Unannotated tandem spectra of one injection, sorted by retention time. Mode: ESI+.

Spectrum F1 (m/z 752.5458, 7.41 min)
751.543/100|752.546/37

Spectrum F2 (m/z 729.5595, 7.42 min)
71.088/4|85.105/10|87.047/7|89.063/51|97.105/3|99.121/4|107.073/3|113.136/9|117.095/7|125.135/2|127.152/10|131.074/4|133.090/100|134.094/5|141.168/3|161.121/3|175.102/4|177.118/44|178.121/4|183.216/22|184.079/17|219.131/2|221.145/9|227.246/4|265.173/5|271.272/8|309.199/3|315.301/6|406.774/3|428.284/3|547.357/2|663.481/4|680.457/3|695.430/3|726.491/4|729.557/4

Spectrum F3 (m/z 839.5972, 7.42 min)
89.063/1|133.090/1|177.118/1|501.275/1|707.521/1|835.646/1|836.656/1|839.598/100

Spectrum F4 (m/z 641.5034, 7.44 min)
85.104/6|89.063/23|99.120/2|113.135/2|117.095/3|127.152/2|133.090/38|134.094/2|177.118/19|183.216/4|221.145/3|271.273/3|325.209/100|326.213/16|327.212/3|337.115/69|338.118/12|339.124/2

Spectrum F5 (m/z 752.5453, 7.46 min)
751.542/100|752.546/37

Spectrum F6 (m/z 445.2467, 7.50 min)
179.074/6|259.043/4|315.107/5|333.118/3|389.182/8|443.349/100|445.247/16

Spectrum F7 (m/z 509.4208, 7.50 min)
69.073/4|71.087/11|83.087/4|85.104/22|89.063/100|90.069/4|97.106/3|99.122/4|111.122/7|113.136/7|127.150/5|133.091/98|134.094/6|151.103/4|177.117/36|178.119/4|180.995/9|183.218/11|195.128/3|199.002/3|274.192/4|277.104/3|283.183/5|285.052/4|296.203/68|296.707/20|297.207/8|327.215/8|341.316/8|367.093/9|369.185/6|385.103/5|441.167/11|465.390/4|507.324/25|509.415/5

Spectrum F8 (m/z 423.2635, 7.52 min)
134.988/11|152.999/47|162.984/35|180.995/100|181.999/4|199.006/15|237.059/4

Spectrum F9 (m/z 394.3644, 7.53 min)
71.089/14|83.087/9|85.103/28|89.063/67|90.064/7|95.088/10|98.987/9|105.072/9|127.152/7|133.089/64|145.105/12|147.120/19|151.102/24|155.017/17|157.106/13|158.111/7|159.120/16|177.118/32|195.129/100|377.339/16|394.369/7

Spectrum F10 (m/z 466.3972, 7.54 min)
71.088/11|85.103/20|87.046/3|89.062/89|93.072/3|97.104/4|99.121/7|107.073/5|109.105/8|117.097/3|127.152/8|133.090/100|134.094/5|134.988/4|141.167/4|147.120/6|151.099/3|153.000/5|161.072/5|161.133/3|162.984/12|177.118/26|178.118/5|180.995/43|183.218/3|187.151/3|191.113/6|195.126/6|199.006/12|237.058/4|239.162/7|252.174/15|283.183/10|355.225/3|399.343/7|400.343/5

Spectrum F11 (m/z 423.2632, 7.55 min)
89.063/4|133.090/3|134.988/10|152.999/50|162.983/37|180.995/100|181.998/4|199.006/17|237.059/4

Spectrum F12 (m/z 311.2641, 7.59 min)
105.037/40|149.064/100|311.266/33

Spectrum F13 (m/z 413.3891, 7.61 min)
93.073/21|95.088/38|105.071/17|107.089/17|109.105/24|111.120/14|119.088/24|121.105/23|123.120/19|131.091/18|133.105/48|135.121/22|137.139/16|145.104/34|147.121/51|149.134/32|159.121/91|161.138/42|163.154/19|173.137/39|175.153/24|177.134/19|185.137/18|187.153/23|199.152/26|201.168/25|213.167/33|215.184/20|227.184/15|241.202/12|255.218/28|353.333/13|395.376/100|396.382/29|411.376/11|413.388/32

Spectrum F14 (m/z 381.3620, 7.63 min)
81.073/24|91.057/13|93.073/9|95.089/23|97.104/8|105.074/22|107.087/19|109.104/26|117.074/17|119.089/16|121.103/17|123.122/12|131.088/35|133.105/48|135.120/14|137.135/9|143.088/11|145.105/100|146.108/10|147.121/60|149.136/12|157.106/28|159.121/95|160.124/14|161.137/18|171.121/10|173.135/21|185.137/12|187.149/10|199.153/17|200.157/8|213.166/15|215.185/12|255.219/12|273.262/8|381.361/71

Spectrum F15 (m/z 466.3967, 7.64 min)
71.088/8|85.105/16|86.109/3|87.046/6|89.062/100|121.104/3|126.024/6|127.154/4|133.089/70|134.092/5|137.135/3|177.118/15|180.996/4|183.215/6|195.128/6|201.171/3|239.159/8|277.231/5|283.184/9|284.190/3

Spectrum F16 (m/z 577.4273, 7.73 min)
337.113/2|397.357/48|398.359/15|399.365/2|575.428/100|577.435/6

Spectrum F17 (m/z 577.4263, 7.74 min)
337.113/3|397.357/44|398.360/15|399.361/2|575.428/100

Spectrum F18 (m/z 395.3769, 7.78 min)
81.072/22|91.057/9|93.072/13|95.088/29|97.104/9|105.072/28|107.088/20|109.104/24|111.119/8|117.073/13|119.089/16|121.104/11|123.120/16|131.089/36|133.104/44|135.120/15|143.089/11|145.105/100|146.108/9|147.121/63|148.125/8|149.136/11|157.105/26|159.121/99|160.124/11|161.137/21|163.152/7|173.136/30|185.136/10|187.152/11|199.153/17|213.169/17|227.186/11|241.200/9|255.216/11|395.377/88

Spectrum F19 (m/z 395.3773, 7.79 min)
81.072/21|83.088/8|91.057/10|93.072/12|95.088/30|97.104/9|105.072/25|107.088/20|109.104/23|117.072/14|119.088/19|121.104/9|123.120/12|131.089/28|133.105/50|135.120/15|143.089/10|145.105/96|146.107/10|147.120/56|149.136/14|157.105/23|159.121/100|160.123/12|161.137/18|171.120/8|173.137/26|175.152/7|185.136/14|187.153/9|199.152/20|213.169/18|227.183/7|241.200/12|255.219/12|395.378/74

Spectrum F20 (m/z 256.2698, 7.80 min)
74.063/2|85.105/1|88.079/9|100.078/2|102.094/11|116.110/4|130.126/2|144.142/2|158.159/2|186.190/1|256.270/100

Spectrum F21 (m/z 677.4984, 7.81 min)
337.112/19|338.118/4|365.145/41|366.148/8|631.407/2|675.419/1|677.499/100

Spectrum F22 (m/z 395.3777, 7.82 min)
81.073/25|91.057/13|93.073/12|95.088/32|97.104/7|105.072/25|107.088/26|109.104/24|117.073/17|119.088/22|121.104/13|123.120/14|131.089/34|133.105/53|135.120/15|137.136/10|143.088/13|145.105/100|146.109/10|147.120/67|148.123/9|149.136/12|157.105/24|159.121/86|160.123/9|161.137/19|163.153/9|171.121/10|173.137/35|185.137/13|187.153/10|199.153/21|213.168/18|241.202/9|255.218/11|395.377/69

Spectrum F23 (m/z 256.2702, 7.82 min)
88.080/4|102.094/12|256.269/100

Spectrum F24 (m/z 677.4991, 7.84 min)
337.113/27|338.117/3|365.145/61|366.147/11|367.152/1|631.397/2|675.462/2|677.500/100

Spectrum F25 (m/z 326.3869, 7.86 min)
184.209/2|186.226/20|187.230/2|215.027/1|326.386/100

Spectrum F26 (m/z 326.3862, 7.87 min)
184.212/2|186.226/23|187.228/2|326.387/100

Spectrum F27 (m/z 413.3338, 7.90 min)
81.071/1|93.073/1|95.089/1|107.087/2|109.105/2|119.084/1|121.104/1|133.105/1|135.118/2|137.134/1|147.118/1|149.101/1|157.104/1|159.121/1|161.100/1|163.116/1|163.152/1|171.121/1|175.114/3|177.168/1|213.166/1|215.143/1|275.276/1|411.373/12|413.334/100

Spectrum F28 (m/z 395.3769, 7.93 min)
81.073/27|91.057/14|93.072/12|95.088/29|97.103/8|105.072/28|107.088/20|109.104/23|117.073/15|119.088/17|121.104/14|123.120/15|131.089/29|133.104/50|135.120/14|137.135/10|143.089/14|145.104/100|146.108/12|147.120/54|149.135/10|157.105/26|159.120/95|160.125/12|161.137/25|171.122/10|173.137/30|185.137/13|187.154/8|199.152/21|213.169/15|227.185/8|241.201/9|247.248/7|255.216/12|395.377/76

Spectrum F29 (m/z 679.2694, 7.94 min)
337.113/53|338.117/12|365.145/100|366.148/23|367.150/4|677.498/60

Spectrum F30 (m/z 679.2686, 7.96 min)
337.112/44|338.117/12|365.093/3|365.145/100|366.149/26|367.152/4|677.433/4|677.498/38

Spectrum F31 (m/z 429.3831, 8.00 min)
81.071/9|85.030/6|95.089/9|107.087/5|109.106/9|121.105/5|133.104/5|135.121/6|147.120/10|151.080/15|157.107/8|173.136/5|217.166/6|273.233/13|311.302/47|312.304/10|369.304/5|381.326/85|382.329/14|393.364/7|411.373/9|427.347/100|429.381/27

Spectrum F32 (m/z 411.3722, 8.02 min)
109.103/5|123.119/14|133.106/6|157.105/12|173.139/7|393.359/11|411.372/100

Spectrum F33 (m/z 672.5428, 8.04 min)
89.062/73|133.089/100|134.091/20|149.063/22|156.104/19|175.098/17|177.117/41|197.233/23|411.374/24|655.522/41|669.373/17|669.432/91|670.384/39|670.445/44

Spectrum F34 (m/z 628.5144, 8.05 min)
71.090/8|85.104/8|89.063/62|133.089/100|177.114/45|197.231/12|265.171/8|277.223/8|287.206/8|327.212/8|329.316/9|334.104/18|411.374/22|415.267/9|611.487/25|625.050/18|625.385/14|625.415/18|626.406/14|628.518/25

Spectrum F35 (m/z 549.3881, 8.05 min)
233.084/2|337.113/22|338.115/5|381.195/3|546.358/2|546.420/22|547.376/7|547.420/8|549.389/100

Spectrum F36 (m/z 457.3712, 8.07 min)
95.087/3|107.089/4|109.103/3|111.082/2|121.104/5|123.120/3|133.104/4|135.120/3|137.100/2|137.134/4|149.135/4|161.135/6|173.137/4|175.151/9|187.155/3|189.163/2|191.188/2|193.162/4|215.151/5|233.193/2|283.212/3|313.257/3|337.208/3|369.321/3|403.344/6|404.342/2|421.356/44|422.359/12|423.365/3|437.352/14|438.355/4|439.364/13|440.370/5|455.288/2|455.361/100

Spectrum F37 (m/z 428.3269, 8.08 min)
95.086/3|103.056/4|109.104/3|120.083/100|121.086/10|131.052/5|149.065/4|166.090/47|167.095/4

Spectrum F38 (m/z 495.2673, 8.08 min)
89.062/4|184.081/4|363.183/3|383.137/5|385.152/4|439.206/19|440.207/4|441.221/9|493.341/100|495.269/45

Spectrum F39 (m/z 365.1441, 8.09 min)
105.034/5|243.103/7|337.213/19|347.349/4|355.221/4|365.145/100

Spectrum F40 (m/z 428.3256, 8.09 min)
81.072/3|95.087/5|103.055/6|105.075/3|109.106/4|120.083/100|121.087/12|123.119/3|131.052/4|131.086/3|135.119/4|147.119/3|149.064/4|157.104/5|159.120/4|161.135/2|166.090/42|167.093/6|175.115/4|211.150/2|225.164/3|340.284/5|381.323/8|382.331/3|411.375/2|428.324/7

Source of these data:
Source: Homo sapiens
Instrument: maXis
Study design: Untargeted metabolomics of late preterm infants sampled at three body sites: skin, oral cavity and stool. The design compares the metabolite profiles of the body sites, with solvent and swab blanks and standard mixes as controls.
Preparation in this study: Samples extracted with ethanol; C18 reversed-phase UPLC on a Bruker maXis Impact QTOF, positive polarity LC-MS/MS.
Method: C18 RP-UPLC maXis Impact positive mode
Clinical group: healthy late preterm infant
Material: feces
Keywords: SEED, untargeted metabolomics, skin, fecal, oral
